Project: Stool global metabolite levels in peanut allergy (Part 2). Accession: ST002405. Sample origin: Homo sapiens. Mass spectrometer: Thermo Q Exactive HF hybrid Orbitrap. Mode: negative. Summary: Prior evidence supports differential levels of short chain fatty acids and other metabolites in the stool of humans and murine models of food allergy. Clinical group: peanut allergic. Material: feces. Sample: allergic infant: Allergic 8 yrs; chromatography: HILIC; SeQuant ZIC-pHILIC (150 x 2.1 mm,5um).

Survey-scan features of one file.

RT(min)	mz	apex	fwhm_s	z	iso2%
13.82	122.024	4.7e4	6	-	-
13.82	206.997	4.5e4	14	-	-
13.84	98.966	4.1e4	10	-	-
13.89	175.036	1.7e5	12	1	-
13.89	244.166	1.4e5	21	1	-
13.89	87.008	7.4e4	63	-	-
13.95	89.008	4.3e4	10	-	-
13.97	122.024	4.8e4	13	-	-
13.97	158.944	4.1e4	20	-	-
13.99	359.120	1.2e5	28	1	5
14.08	129.055	4.2e4	19	-	-
14.10	121.029	1.2e5	14	1	-
14.10	89.038	5.2e4	30	-	-
14.12	101.060	2.6e5	168	-	-
14.12	665.214	7.7e4	37	1	8
14.12	156.943	5.0e4	52	-	-
14.14	146.965	4.6e4	10	-	-
14.16	121.029	1.1e5	34	-	-
14.18	149.009	9.1e4	12	-	-
14.24	74.993	1.2e5	100	-	-
14.26	166.957	1.0e5	58	-	-
14.28	95.979	7.0e4	118	-	-
14.30	129.055	4.3e4	11	-	-
14.32	233.066	8.4e4	14	1	-
14.34	113.024	4.3e4	21	-	-
14.36	243.018	9.9e4	18	1	6
14.36	89.008	5.1e4	13	-	-
14.39	122.967	8.4e4	58	-	-
14.41	90.027	8.6e4	109	-	-
14.41	134.961	5.3e4	14	-	-
14.41	241.002	5.2e4	14	-	-
14.43	156.943	5.5e4	42	-	-
14.43	158.944	4.1e4	41	-	-
14.47	154.014	2.0e5	11	1	-
14.47	143.118	1.1e5	26	-	-
14.49	147.029	2.2e5	6	-	-
14.49	146.045	1.4e5	6	-	-
14.49	133.014	1.1e5	9	-	-
14.49	172.957	1.0e5	37	-	-
14.49	131.034	5.2e4	28	-	-
